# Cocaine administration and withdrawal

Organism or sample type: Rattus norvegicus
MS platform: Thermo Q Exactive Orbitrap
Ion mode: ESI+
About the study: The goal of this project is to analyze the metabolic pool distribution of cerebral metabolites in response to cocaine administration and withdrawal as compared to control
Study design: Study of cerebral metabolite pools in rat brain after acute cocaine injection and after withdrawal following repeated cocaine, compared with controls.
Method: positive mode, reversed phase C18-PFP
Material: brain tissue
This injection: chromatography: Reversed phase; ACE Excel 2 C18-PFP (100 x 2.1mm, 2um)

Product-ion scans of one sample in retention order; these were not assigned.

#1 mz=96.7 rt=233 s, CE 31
BEGIN PEAKS
55.1|295;
67.3|52;
69.1|1000;
79.1|384
END PEAKS

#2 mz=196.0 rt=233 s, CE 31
BEGIN PEAKS
149.3|125;
150.1|1000;
163.1|371;
164.0|636;
177.1|29;
178.1|24
END PEAKS

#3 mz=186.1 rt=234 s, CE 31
BEGIN PEAKS
110.1|1000;
111.2|98;
126.1|116;
139.2|129;
140.1|125;
153.1|89;
157.1|154;
167.0|871;
168.1|398;
169.0|658
END PEAKS

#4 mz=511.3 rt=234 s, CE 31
BEGIN PEAKS
221.1|81;
229.6|103;
243.2|64;
251.6|123;
273.5|136;
295.6|107;
317.4|73;
458.7|84;
481.0|91;
494.3|1000
END PEAKS

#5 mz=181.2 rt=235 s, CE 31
BEGIN PEAKS
132.1|35;
133.1|638;
134.1|1000;
135.1|242;
149.0|178;
161.0|21;
162.0|40;
163.1|43
END PEAKS

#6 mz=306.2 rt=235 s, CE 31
BEGIN PEAKS
146.1|33;
201.1|46;
228.2|57;
242.1|48;
260.1|94;
270.1|26;
288.1|1000;
289.2|107
END PEAKS

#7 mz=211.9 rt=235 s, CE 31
BEGIN PEAKS
149.1|577;
165.2|122;
166.2|246;
175.1|133;
179.1|203;
183.2|195;
184.1|148;
193.1|1000;
194.1|704;
195.1|194
END PEAKS

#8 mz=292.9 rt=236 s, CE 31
BEGIN PEAKS
246.0|640;
248.1|468;
249.1|336;
250.1|294;
259.8|391;
260.9|293;
264.1|241;
274.1|896;
275.2|1000;
276.1|475
END PEAKS

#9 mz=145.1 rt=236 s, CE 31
BEGIN PEAKS
85.1|1000;
86.1|44;
99.1|23;
103.1|35;
127.1|344
END PEAKS

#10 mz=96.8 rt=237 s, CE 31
BEGIN PEAKS
55.2|847;
67.2|544;
68.2|354;
69.0|621;
79.2|701;
97.1|1000
END PEAKS

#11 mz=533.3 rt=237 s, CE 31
BEGIN PEAKS
221.1|108;
229.6|122;
251.6|169;
273.7|174;
295.4|138;
317.7|69;
480.7|119;
502.7|141;
515.7|85;
516.3|1000
END PEAKS

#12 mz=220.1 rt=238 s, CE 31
BEGIN PEAKS
126.1|295;
127.1|49;
177.1|60;
178.2|32;
187.0|35;
191.2|46;
192.2|36;
201.1|227;
202.1|1000;
203.1|653
END PEAKS

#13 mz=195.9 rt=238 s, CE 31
BEGIN PEAKS
135.1|41;
137.2|46;
150.1|41;
151.0|36;
154.2|90;
163.2|312;
164.0|1000;
177.0|113;
178.1|115;
179.1|35
END PEAKS

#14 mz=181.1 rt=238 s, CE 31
BEGIN PEAKS
132.3|50;
133.2|614;
134.1|1000;
135.1|235;
149.0|138;
161.1|21;
162.1|38;
163.1|64
END PEAKS

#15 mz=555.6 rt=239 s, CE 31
BEGIN PEAKS
221.1|129;
229.5|150;
251.7|198;
273.5|248;
295.4|152;
317.5|119;
502.9|216;
524.9|211;
537.7|135;
538.4|1000
END PEAKS

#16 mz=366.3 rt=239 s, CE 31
BEGIN PEAKS
264.2|84;
292.2|41;
293.3|62;
305.3|44;
320.3|1000;
321.3|200;
322.3|72
END PEAKS

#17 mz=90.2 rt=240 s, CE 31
BEGIN PEAKS
58.2|25;
59.1|27;
61.5|111;
62.2|223;
72.1|1000;
73.1|94
END PEAKS

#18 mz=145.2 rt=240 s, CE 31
BEGIN PEAKS
85.1|1000;
86.1|67;
99.1|35;
103.2|48;
127.1|504
END PEAKS

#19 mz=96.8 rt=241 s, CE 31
BEGIN PEAKS
55.1|751;
56.2|46;
67.2|47;
68.0|68;
69.1|1000;
79.1|956;
80.2|53
END PEAKS

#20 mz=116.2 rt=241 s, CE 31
BEGIN PEAKS
70.1|1000;
84.0|126
END PEAKS

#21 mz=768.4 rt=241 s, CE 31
BEGIN PEAKS
521.5|434;
555.3|142;
574.9|346;
578.0|404;
579.2|107;
622.7|127;
631.4|1000;
707.2|282;
724.7|189;
756.4|203
END PEAKS

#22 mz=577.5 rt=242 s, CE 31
BEGIN PEAKS
221.1|201;
229.5|158;
251.5|263;
265.0|102;
273.7|240;
295.6|189;
317.6|115;
524.9|216;
546.7|187;
560.3|1000
END PEAKS

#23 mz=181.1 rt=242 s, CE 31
BEGIN PEAKS
132.3|49;
133.2|676;
134.1|1000;
135.1|224;
149.0|178;
160.9|22;
162.0|35;
163.1|61
END PEAKS

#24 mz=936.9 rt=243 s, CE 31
BEGIN PEAKS
614.3|249;
898.3|425;
904.5|318;
909.2|450;
911.9|287;
912.6|198;
916.0|245;
920.4|867;
921.2|1000;
923.7|297
END PEAKS

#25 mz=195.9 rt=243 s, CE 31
BEGIN PEAKS
134.1|75;
135.1|68;
137.2|80;
151.1|86;
154.1|97;
163.2|274;
164.0|1000;
167.1|44;
177.1|145;
178.1|132
END PEAKS

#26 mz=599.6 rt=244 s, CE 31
BEGIN PEAKS
221.1|205;
229.7|180;
251.7|257;
273.7|281;
295.5|212;
537.7|169;
546.9|362;
568.7|205;
582.1|1000;
582.8|432
END PEAKS

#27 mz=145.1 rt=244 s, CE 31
BEGIN PEAKS
85.2|1000;
86.1|37;
99.1|23;
103.1|27;
127.0|300
END PEAKS

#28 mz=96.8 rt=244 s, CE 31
BEGIN PEAKS
55.2|1000;
68.2|227;
69.2|884;
79.2|482;
82.2|150
END PEAKS

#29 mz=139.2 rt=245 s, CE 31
BEGIN PEAKS
69.1|1000;
70.1|35;
83.1|101;
95.1|54;
97.2|49;
107.0|25;
121.1|250;
139.2|46
END PEAKS

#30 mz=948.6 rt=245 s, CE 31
BEGIN PEAKS
806.3|508;
842.6|201;
903.5|297;
914.6|223;
916.8|297;
931.5|234;
932.2|1000;
934.1|254;
934.7|577;
938.2|665
END PEAKS

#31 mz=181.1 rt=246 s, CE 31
BEGIN PEAKS
132.1|28;
133.1|633;
134.1|1000;
135.1|226;
149.1|202;
161.0|25;
162.1|36;
163.0|59
END PEAKS

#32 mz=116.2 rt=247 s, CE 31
BEGIN PEAKS
70.1|1000;
84.1|107
END PEAKS

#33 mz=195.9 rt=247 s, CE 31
BEGIN PEAKS
134.1|1000;
135.1|457;
136.1|64;
154.2|27;
163.9|596;
177.2|31;
178.1|29
END PEAKS

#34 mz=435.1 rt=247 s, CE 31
BEGIN PEAKS
423.7|1000;
424.8|23
END PEAKS

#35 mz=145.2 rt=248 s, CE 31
BEGIN PEAKS
85.1|1000;
86.1|61;
99.1|27;
103.2|50;
127.1|505
END PEAKS

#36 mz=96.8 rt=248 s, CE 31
BEGIN PEAKS
55.1|421;
67.3|287;
68.2|54;
69.1|1000;
79.0|836
END PEAKS

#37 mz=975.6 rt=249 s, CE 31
BEGIN PEAKS
636.9|321;
826.7|208;
898.7|1000;
899.3|250;
920.6|315;
921.3|617;
922.5|223;
923.7|222;
938.7|234;
942.0|294
END PEAKS

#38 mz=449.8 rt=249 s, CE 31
BEGIN PEAKS
438.3|1000
END PEAKS

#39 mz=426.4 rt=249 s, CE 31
BEGIN PEAKS
306.3|27;
309.3|22;
324.3|94;
352.3|23;
365.3|43;
380.3|1000;
381.3|239;
382.3|169;
383.4|36
END PEAKS

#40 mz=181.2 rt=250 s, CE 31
BEGIN PEAKS
132.2|38;
133.1|629;
134.1|1000;
135.1|232;
149.0|170;
160.9|23;
162.0|47;
163.1|53
END PEAKS

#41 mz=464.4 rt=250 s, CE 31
BEGIN PEAKS
453.0|1000
END PEAKS

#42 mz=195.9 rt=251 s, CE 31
BEGIN PEAKS
134.2|76;
135.2|76;
137.1|55;
138.1|37;
149.2|35;
154.2|97;
163.9|1000;
177.1|118;
178.1|110;
179.0|44
END PEAKS

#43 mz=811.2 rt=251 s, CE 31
BEGIN PEAKS
495.0|238;
594.4|160;
643.5|130;
680.9|94;
739.4|112;
745.4|1000;
746.1|638;
779.3|118;
795.5|173;
797.4|87
END PEAKS

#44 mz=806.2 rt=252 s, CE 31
BEGIN PEAKS
575.0|39;
578.0|103;
631.5|145;
634.5|90;
707.3|58;
724.4|83;
725.0|65;
756.5|55;
762.3|1000;
763.6|48
END PEAKS

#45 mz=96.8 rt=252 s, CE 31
BEGIN PEAKS
55.0|648;
67.3|83;
69.2|1000;
79.0|862
END PEAKS

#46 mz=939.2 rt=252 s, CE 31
BEGIN PEAKS
740.2|227;
870.0|234;
871.7|1000;
872.5|183;
893.6|222;
909.5|429;
919.6|200;
920.4|159;
921.2|213;
922.3|236
END PEAKS

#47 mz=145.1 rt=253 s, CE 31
BEGIN PEAKS
85.1|1000;
86.1|57;
99.0|36;
103.2|48;
127.0|500
END PEAKS

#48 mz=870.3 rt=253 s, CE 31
BEGIN PEAKS
582.5|167;
740.3|321;
741.3|133;
762.2|254;
766.9|1000;
791.6|278;
817.3|153;
818.4|124;
842.2|252;
858.8|185
END PEAKS

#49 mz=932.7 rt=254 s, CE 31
BEGIN PEAKS
538.2|233;
637.1|370;
707.3|182;
738.4|318;
739.1|222;
794.9|96;
795.5|44;
858.7|476;
864.7|1000;
866.1|48
END PEAKS

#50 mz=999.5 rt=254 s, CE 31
BEGIN PEAKS
558.0|38;
870.7|45;
876.1|126;
911.9|52;
917.8|128;
932.5|628;
934.6|70;
935.7|47;
949.6|239;
955.7|1000
END PEAKS

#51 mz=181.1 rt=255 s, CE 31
BEGIN PEAKS
132.1|37;
133.1|604;
134.1|1000;
135.1|254;
149.0|206;
160.9|22;
162.0|42;
163.0|48
END PEAKS

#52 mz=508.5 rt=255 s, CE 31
BEGIN PEAKS
221.1|24;
251.7|25;
273.6|34;
295.5|26;
305.9|23;
314.8|26;
320.4|39;
349.7|32;
364.4|26;
497.0|1000
END PEAKS

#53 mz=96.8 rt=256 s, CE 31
BEGIN PEAKS
55.1|880;
68.4|226;
69.2|1000;
79.1|921;
97.1|36
END PEAKS

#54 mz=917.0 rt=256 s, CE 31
BEGIN PEAKS
775.2|55;
831.7|38;
856.7|77;
861.4|29;
864.9|47;
876.8|118;
881.2|413;
883.9|310;
887.5|1000;
898.4|34
END PEAKS

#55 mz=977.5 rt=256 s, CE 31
BEGIN PEAKS
787.8|287;
849.6|229;
884.6|236;
885.4|319;
888.7|275;
931.9|1000;
932.8|405;
951.8|285;
960.5|457;
967.4|217
END PEAKS

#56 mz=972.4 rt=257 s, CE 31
BEGIN PEAKS
904.0|517;
914.8|592;
936.1|553;
940.5|719;
945.2|924;
949.3|505;
952.6|855;
954.4|1000;
956.1|687;
960.3|799
END PEAKS

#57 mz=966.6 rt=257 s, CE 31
BEGIN PEAKS
501.2|32;
557.9|47;
826.4|83;
879.0|41;
883.0|408;
884.9|118;
916.7|178;
922.6|1000;
934.5|69;
935.6|41
END PEAKS

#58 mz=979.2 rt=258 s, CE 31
BEGIN PEAKS
833.5|495;
886.0|212;
892.0|230;
929.1|461;
934.5|574;
935.2|1000;
955.0|390;
960.9|417;
964.0|282;
967.0|291
END PEAKS

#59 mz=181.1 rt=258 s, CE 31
BEGIN PEAKS
107.1|31;
132.1|44;
133.2|654;
134.1|1000;
135.1|389;
145.1|35;
149.1|233;
161.0|29;
162.0|39;
163.1|183
END PEAKS

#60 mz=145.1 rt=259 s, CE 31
BEGIN PEAKS
85.1|1000;
86.1|61;
99.1|31;
103.2|48;
127.1|486
END PEAKS

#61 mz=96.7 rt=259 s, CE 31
BEGIN PEAKS
55.0|481;
65.2|69;
67.3|42;
69.2|774;
70.9|100;
79.0|1000
END PEAKS

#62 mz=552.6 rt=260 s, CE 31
BEGIN PEAKS
221.0|54;
229.6|47;
251.6|49;
273.6|73;
295.4|55;
305.8|70;
320.6|49;
335.2|81;
532.0|48;
541.0|1000
END PEAKS

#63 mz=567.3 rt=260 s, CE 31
BEGIN PEAKS
221.2|72;
229.7|73;
251.6|74;
273.6|105;
305.8|65;
320.5|91;
335.1|88;
532.0|84;
546.8|71;
555.7|1000
END PEAKS

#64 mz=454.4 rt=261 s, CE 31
BEGIN PEAKS
319.3|171;
352.3|123;
363.3|271;
364.3|452;
365.3|104;
392.3|51;
408.3|1000;
409.3|234;
410.3|855;
411.4|178
END PEAKS

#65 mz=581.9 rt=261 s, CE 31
BEGIN PEAKS
221.2|89;
251.7|111;
273.5|105;
291.2|89;
295.6|94;
320.6|74;
335.2|127;
546.6|97;
561.4|142;
570.4|1000
END PEAKS

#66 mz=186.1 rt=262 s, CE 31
BEGIN PEAKS
110.1|1000;
111.2|96;
126.1|142;
139.1|132;
140.1|110;
153.1|81;
157.0|160;
167.1|752;
168.1|316;
169.0|449
END PEAKS

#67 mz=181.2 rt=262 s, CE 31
BEGIN PEAKS
132.2|46;
133.2|620;
134.1|1000;
135.1|282;
136.2|23;
149.0|211;
161.0|27;
162.1|44;
163.1|76;
164.1|23
END PEAKS

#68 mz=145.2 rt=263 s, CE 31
BEGIN PEAKS
85.1|1000;
86.2|66;
99.1|36;
103.1|51;
127.0|500
END PEAKS

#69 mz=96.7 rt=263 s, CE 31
BEGIN PEAKS
55.1|654;
68.2|131;
69.2|1000;
79.2|611;
97.0|37
END PEAKS

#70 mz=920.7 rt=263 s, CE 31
BEGIN PEAKS
650.3|457;
740.2|238;
801.0|1000;
810.6|260;
867.1|392;
875.1|390;
876.2|384;
891.5|288;
901.5|228;
909.7|382
END PEAKS

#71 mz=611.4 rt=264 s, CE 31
BEGIN PEAKS
221.0|155;
229.7|131;
251.5|135;
273.5|156;
305.9|156;
320.5|127;
335.1|118;
349.8|125;
576.2|134;
599.9|1000
END PEAKS

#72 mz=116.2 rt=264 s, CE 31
BEGIN PEAKS
70.1|1000;
84.0|130;
85.1|24
END PEAKS

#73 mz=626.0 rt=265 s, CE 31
BEGIN PEAKS
221.1|231;
251.8|215;
273.5|197;
295.7|150;
305.8|148;
320.5|211;
335.3|179;
590.8|175;
605.3|239;
614.3|1000
END PEAKS

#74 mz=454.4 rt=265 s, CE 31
BEGIN PEAKS
319.3|167;
320.4|54;
352.3|106;
363.3|329;
364.3|451;
365.4|106;
408.3|1000;
409.3|275;
410.3|903;
411.3|257
END PEAKS

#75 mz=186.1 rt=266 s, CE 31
BEGIN PEAKS
110.1|1000;
111.2|144;
139.2|159;
153.1|179;
154.0|148;
157.0|223;
158.2|339;
167.1|973;
168.1|359;
169.0|629
END PEAKS

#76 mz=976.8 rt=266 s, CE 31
BEGIN PEAKS
490.2|647;
889.7|454;
913.6|520;
916.3|517;
932.1|540;
943.5|909;
957.2|1000;
958.2|765;
960.7|993;
965.8|509
END PEAKS

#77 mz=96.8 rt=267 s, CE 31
BEGIN PEAKS
55.1|1000;
67.5|124;
68.2|121;
69.1|857;
78.1|41;
79.1|384
END PEAKS

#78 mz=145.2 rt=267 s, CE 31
BEGIN PEAKS
85.1|1000;
86.2|65;
99.1|38;
103.2|46;
127.0|508
END PEAKS

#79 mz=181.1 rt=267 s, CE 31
BEGIN PEAKS
132.3|57;
133.1|597;
134.2|1000;
135.1|247;
149.0|174;
160.9|25;
162.0|42;
163.1|56
END PEAKS

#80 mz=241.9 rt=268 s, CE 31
BEGIN PEAKS
209.2|21;
225.1|1000
END PEAKS

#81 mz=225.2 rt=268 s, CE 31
BEGIN PEAKS
119.1|62;
133.1|1000;
134.2|95;
161.1|419;
162.2|55;
165.1|102;
174.1|222;
189.1|62;
207.1|552;
208.2|70
END PEAKS

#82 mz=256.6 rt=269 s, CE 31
BEGIN PEAKS
199.1|564;
210.1|349;
211.0|403;
213.1|356;
224.1|294;
225.0|394;
227.0|438;
228.3|280;
238.1|836;
239.2|1000
END PEAKS

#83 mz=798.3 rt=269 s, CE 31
BEGIN PEAKS
507.4|80;
542.3|83;
573.0|50;
624.3|89;
707.3|97;
710.7|60;
716.5|95;
723.5|61;
748.3|376;
754.2|1000
END PEAKS

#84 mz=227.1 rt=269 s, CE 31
BEGIN PEAKS
133.2|802;
134.2|1000;
161.1|233;
162.1|511;
166.1|100;
174.1|113;
175.1|245;
190.1|72;
208.1|668;
209.1|729
END PEAKS

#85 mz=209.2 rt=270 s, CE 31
BEGIN PEAKS
133.2|148;
134.1|1000;
135.1|265
END PEAKS

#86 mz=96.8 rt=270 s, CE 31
BEGIN PEAKS
55.2|270;
67.2|63;
68.1|176;
69.2|1000;
79.4|101;
96.9|92
END PEAKS

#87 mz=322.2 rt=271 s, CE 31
BEGIN PEAKS
152.1|85;
161.1|43;
193.1|148;
259.2|195;
276.2|1000;
277.2|210;
278.3|172;
287.2|58;
304.3|38;
305.2|113
END PEAKS

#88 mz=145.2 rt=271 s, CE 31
BEGIN PEAKS
85.1|1000;
86.1|70;
99.1|35;
103.1|49;
127.0|481
END PEAKS

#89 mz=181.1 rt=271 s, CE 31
BEGIN PEAKS
132.3|54;
133.2|661;
134.1|1000;
135.1|217;
138.2|28;
149.0|199;
161.0|22;
162.1|35;
163.1|63
END PEAKS

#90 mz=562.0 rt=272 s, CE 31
BEGIN PEAKS
221.1|953;
270.9|889;
285.7|936;
300.3|1000;
314.9|945;
335.2|974;
339.6|743;
344.0|783;
364.5|784;
549.1|799
END PEAKS

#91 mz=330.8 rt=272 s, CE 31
BEGIN PEAKS
186.2|213;
285.1|327;
286.1|387;
287.0|518;
298.0|689;
299.0|604;
312.1|862;
313.2|1000;
314.2|411;
316.2|215
END PEAKS

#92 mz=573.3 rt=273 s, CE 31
BEGIN PEAKS
221.1|784;
273.7|808;
320.4|868;
329.6|709;
339.7|1000;
344.1|818;
349.8|863;
361.8|716;
372.6|769;
559.9|733
END PEAKS

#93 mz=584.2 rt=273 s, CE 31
BEGIN PEAKS
221.1|1000;
291.3|763;
295.6|898;
305.9|893;
317.6|841;
335.1|874;
339.7|824;
355.0|819;
372.9|920;
571.2|763
END PEAKS

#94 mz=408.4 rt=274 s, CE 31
BEGIN PEAKS
173.1|249;
253.2|80;
288.2|157;
306.2|414;
307.3|78;
316.2|148;
334.2|96;
345.3|73;
362.3|1000;
363.3|229
END PEAKS

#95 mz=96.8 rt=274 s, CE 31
BEGIN PEAKS
55.2|1000;
59.1|42;
67.2|26;
68.3|97;
69.2|901;
79.1|384;
96.4|90
END PEAKS

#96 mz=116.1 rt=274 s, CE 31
BEGIN PEAKS
70.1|1000;
84.2|126
END PEAKS

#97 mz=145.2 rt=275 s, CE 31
BEGIN PEAKS
85.1|1000;
86.1|66;
99.1|38;
103.1|50;
127.0|554
END PEAKS

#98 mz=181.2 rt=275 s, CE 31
BEGIN PEAKS
132.3|53;
133.2|613;
134.1|1000;
135.1|240;
149.0|281;
160.9|26;
162.1|41;
163.0|54
END PEAKS

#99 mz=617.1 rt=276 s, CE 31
BEGIN PEAKS
221.1|736;
243.2|527;
285.6|706;
291.2|540;
295.6|668;
314.8|1000;
329.6|610;
339.4|480;
349.6|792;
355.0|555
END PEAKS

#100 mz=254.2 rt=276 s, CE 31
BEGIN PEAKS
235.2|25;
237.2|1000
END PEAKS
